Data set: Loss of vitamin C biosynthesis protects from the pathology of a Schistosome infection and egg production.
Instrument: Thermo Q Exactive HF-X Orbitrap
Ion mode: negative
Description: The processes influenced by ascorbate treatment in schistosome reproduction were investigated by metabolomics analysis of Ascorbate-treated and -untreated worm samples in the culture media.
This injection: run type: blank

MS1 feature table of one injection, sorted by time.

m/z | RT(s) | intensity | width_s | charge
283.257 | 842 | 7.6e4 | 19 | -
179.017 | 842 | 6.8e4 | 42 | -
156.944 | 843 | 4.9e4 | 30 | -
94.981 | 845 | 1.7e6 | 7 | -
165.015 | 845 | 2.1e5 | 17 | -
139.007 | 845 | 1.0e5 | 125 | -
255.308 | 845 | 9.6e4 | 70 | -
165.008 | 845 | 7.9e4 | 7 | -
256.992 | 846 | 7.1e5 | 146 | -
274.948 | 846 | 7.0e4 | 41 | -
94.993 | 847 | 4.0e5 | 42 | -
162.982 | 847 | 1.8e5 | 261 | -
121.005 | 847 | 1.2e5 | 43 | -
137.004 | 848 | 1.7e6 | 17 | -
165.023 | 848 | 2.2e5 | 30 | -
232.937 | 848 | 1.3e5 | 101 | -
128.038 | 848 | 7.9e4 | 26 | -
178.972 | 848 | 4.9e4 | 27 | -
143.071 | 849 | 2.8e5 | 30 | -
286.912 | 849 | 1.0e5 | 89 | -
370.936 | 849 | 9.2e4 | 83 | -
94.030 | 849 | 6.8e4 | 30 | -
490.840 | 849 | 6.2e4 | 24 | -
352.105 | 849 | 5.2e4 | 31 | -
179.059 | 849 | 4.8e4 | 49 | -
255.310 | 850 | 9.1e4 | 32 | -
121.039 | 850 | 8.9e4 | 24 | -
327.181 | 850 | 8.2e4 | 43 | -
194.957 | 850 | 5.4e4 | 46 | -
79.957 | 850 | 5.3e4 | 41 | -
370.881 | 852 | 1.8e5 | 109 | -
255.225 | 852 | 9.3e4 | 14 | -
179.018 | 852 | 6.5e4 | 30 | -
448.871 | 852 | 5.5e4 | 65 | -
137.940 | 853 | 2.8e5 | 178 | -
142.020 | 853 | 2.3e5 | 261 | -
165.023 | 853 | 2.0e5 | 14 | -
165.025 | 853 | 9.7e4 | 14 | -
255.159 | 853 | 7.4e4 | 14 | -
179.009 | 853 | 5.3e4 | 22 | -
156.991 | 854 | 1.7e6 | 6 | -
225.422 | 854 | 8.8e4 | 9 | -
155.038 | 854 | 7.5e4 | 24 | -
328.925 | 855 | 9.5e5 | 120 | -
388.892 | 855 | 2.3e5 | 130 | 1
310.915 | 855 | 1.7e5 | 118 | -
352.925 | 855 | 1.4e5 | 81 | -
572.843 | 855 | 8.3e4 | 101 | -
332.951 | 855 | 5.0e4 | 17 | -
470.895 | 856 | 9.9e4 | 107 | -
410.928 | 856 | 8.9e4 | 10 | -
154.967 | 856 | 6.8e4 | 31 | -
251.947 | 856 | 5.9e4 | 22 | -
99.045 | 856 | 4.7e4 | 26 | -
166.054 | 857 | 6.2e5 | 31 | -
292.958 | 857 | 3.1e5 | 130 | -
263.035 | 857 | 2.6e5 | 111 | -
299.002 | 857 | 1.6e5 | 103 | -
181.018 | 857 | 7.0e4 | 31 | -
163.051 | 857 | 4.8e4 | 43 | -
257.991 | 857 | 4.8e4 | 67 | -
156.991 | 859 | 1.8e6 | 5 | -
165.015 | 859 | 2.4e5 | 7 | -
194.910 | 859 | 9.6e4 | 24 | -
225.422 | 859 | 8.9e4 | 10 | -
164.011 | 859 | 5.2e4 | 15 | -
238.109 | 859 | 5.1e4 | 43 | -
154.051 | 859 | 5.0e4 | 21 | -
434.928 | 860 | 7.5e4 | 24 | -
96.977 | 860 | 5.9e4 | 16 | -
72.009 | 860 | 5.6e4 | 48 | -
326.188 | 860 | 5.2e4 | 24 | -
293.958 | 860 | 4.9e4 | 24 | -
161.046 | 861 | 1.2e5 | 16 | -
71.014 | 861 | 6.4e4 | 28 | -
484.879 | 861 | 6.2e4 | 48 | -
151.061 | 862 | 6.6e4 | 80 | -
90.028 | 862 | 6.5e4 | 15 | -
156.991 | 863 | 1.7e6 | 6 | -
208.935 | 863 | 7.3e5 | 122 | -
94.994 | 863 | 3.1e5 | 7 | -
209.934 | 863 | 1.2e5 | 19 | -
174.829 | 863 | 8.2e4 | 36 | -
112.004 | 863 | 4.8e4 | 13 | -
165.058 | 864 | 3.7e5 | 9 | -
155.037 | 864 | 7.1e4 | 15 | -
184.938 | 864 | 4.9e4 | 28 | -
488.905 | 866 | 5.4e4 | 52 | -
241.181 | 866 | 5.0e4 | 20 | -
90.010 | 866 | 4.8e4 | 13 | -
164.979 | 867 | 3.0e5 | 9 | -
119.011 | 867 | 1.6e5 | 21 | -
165.031 | 867 | 6.2e4 | 17 | -
132.030 | 867 | 5.6e4 | 9 | -
454.873 | 867 | 5.5e4 | 35 | -
172.106 | 867 | 5.1e4 | 51 | -
526.848 | 867 | 5.1e4 | 29 | -
118.993 | 868 | 8.8e4 | 16 | -
283.257 | 868 | 6.5e4 | 9 | -
165.006 | 868 | 5.7e4 | 52 | -
156.991 | 869 | 1.5e6 | 6 | -
165.015 | 869 | 2.0e5 | 14 | -
330.921 | 869 | 2.0e5 | 63 | -
238.994 | 869 | 9.1e4 | 104 | -
225.423 | 869 | 8.4e4 | 12 | -
141.020 | 869 | 6.0e4 | 8 | -
137.036 | 869 | 5.5e4 | 8 | -
180.088 | 869 | 5.2e4 | 10 | -
119.036 | 870 | 3.0e5 | 5 | -
121.039 | 870 | 9.0e4 | 5 | -
179.017 | 870 | 8.2e4 | 10 | -
